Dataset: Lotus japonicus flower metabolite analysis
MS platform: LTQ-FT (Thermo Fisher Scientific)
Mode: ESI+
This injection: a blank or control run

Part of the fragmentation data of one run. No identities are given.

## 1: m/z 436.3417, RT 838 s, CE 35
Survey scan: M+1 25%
Top (>50%): 390.975
Low (<4%): 149.108

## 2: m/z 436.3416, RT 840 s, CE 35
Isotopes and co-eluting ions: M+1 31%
Top (>50%): 390.943
Low (<4%): 149.042

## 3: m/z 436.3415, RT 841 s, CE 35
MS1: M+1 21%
Top (>50%): 390.883
Mid (4-15%): 149.145
Low (<4%): 391.934

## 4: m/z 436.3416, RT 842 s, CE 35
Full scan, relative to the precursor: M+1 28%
Top (>50%): 390.906

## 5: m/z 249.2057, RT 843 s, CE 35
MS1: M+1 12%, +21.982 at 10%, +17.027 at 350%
Top (>50%): 173.003
High (15-50%): 115.069
Mid (4-15%): 175.137 174.020 231.038
Low (<4%): 208.932

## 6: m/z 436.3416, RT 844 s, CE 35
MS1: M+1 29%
Top (>50%): 390.990

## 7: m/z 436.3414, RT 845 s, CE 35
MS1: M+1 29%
Top (>50%): 390.944

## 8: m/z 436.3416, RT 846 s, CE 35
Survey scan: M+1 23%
Top (>50%): 390.967

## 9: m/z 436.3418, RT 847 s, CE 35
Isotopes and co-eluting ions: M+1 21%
Top (>50%): 390.965

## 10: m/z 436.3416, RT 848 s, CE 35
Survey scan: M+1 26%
Top (>50%): 390.988

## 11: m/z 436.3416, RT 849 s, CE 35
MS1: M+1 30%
Top (>50%): 390.949
Low (<4%): 149.124

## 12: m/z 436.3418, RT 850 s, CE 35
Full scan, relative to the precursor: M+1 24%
Top (>50%): 390.962

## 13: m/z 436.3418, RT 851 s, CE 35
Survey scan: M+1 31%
Top (>50%): 390.965
Low (<4%): 149.090

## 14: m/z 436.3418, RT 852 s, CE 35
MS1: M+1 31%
Top (>50%): 390.970

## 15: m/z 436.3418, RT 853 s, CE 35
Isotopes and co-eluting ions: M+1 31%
Top (>50%): 390.904
Low (<4%): 149.139

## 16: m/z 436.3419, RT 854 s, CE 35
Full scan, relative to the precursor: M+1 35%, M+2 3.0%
Top (>50%): 390.924
Low (<4%): 149.016

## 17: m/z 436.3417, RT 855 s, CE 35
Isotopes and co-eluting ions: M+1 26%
Top (>50%): 390.945

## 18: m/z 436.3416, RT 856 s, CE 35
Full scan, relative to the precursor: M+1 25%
Top (>50%): 390.941

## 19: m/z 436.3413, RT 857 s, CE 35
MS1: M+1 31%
Top (>50%): 390.977

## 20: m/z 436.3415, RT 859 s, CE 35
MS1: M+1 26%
Top (>50%): 390.911
Low (<4%): 149.062

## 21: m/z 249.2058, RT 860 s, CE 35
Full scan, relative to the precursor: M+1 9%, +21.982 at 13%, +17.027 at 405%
Top (>50%): 173.007
High (15-50%): 114.982
Mid (4-15%): 117.120 174.144 231.155 175.128 101.102

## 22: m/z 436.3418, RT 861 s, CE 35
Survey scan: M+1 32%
Top (>50%): 390.970
Low (<4%): 149.139

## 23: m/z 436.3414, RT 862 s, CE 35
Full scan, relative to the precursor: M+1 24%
Top (>50%): 390.979
Low (<4%): 149.119

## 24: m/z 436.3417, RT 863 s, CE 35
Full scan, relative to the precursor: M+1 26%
Top (>50%): 390.982
Low (<4%): 149.114

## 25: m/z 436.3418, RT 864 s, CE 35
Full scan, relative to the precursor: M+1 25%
Top (>50%): 390.900

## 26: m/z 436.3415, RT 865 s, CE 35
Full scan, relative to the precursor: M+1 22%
Top (>50%): 390.956
Low (<4%): 149.004

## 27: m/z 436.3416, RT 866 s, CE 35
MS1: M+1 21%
Top (>50%): 390.916

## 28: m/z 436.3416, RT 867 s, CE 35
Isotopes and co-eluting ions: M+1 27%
Top (>50%): 390.923

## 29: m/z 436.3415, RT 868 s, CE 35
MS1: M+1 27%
Top (>50%): 390.907

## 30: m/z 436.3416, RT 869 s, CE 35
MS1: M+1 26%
Top (>50%): 390.971
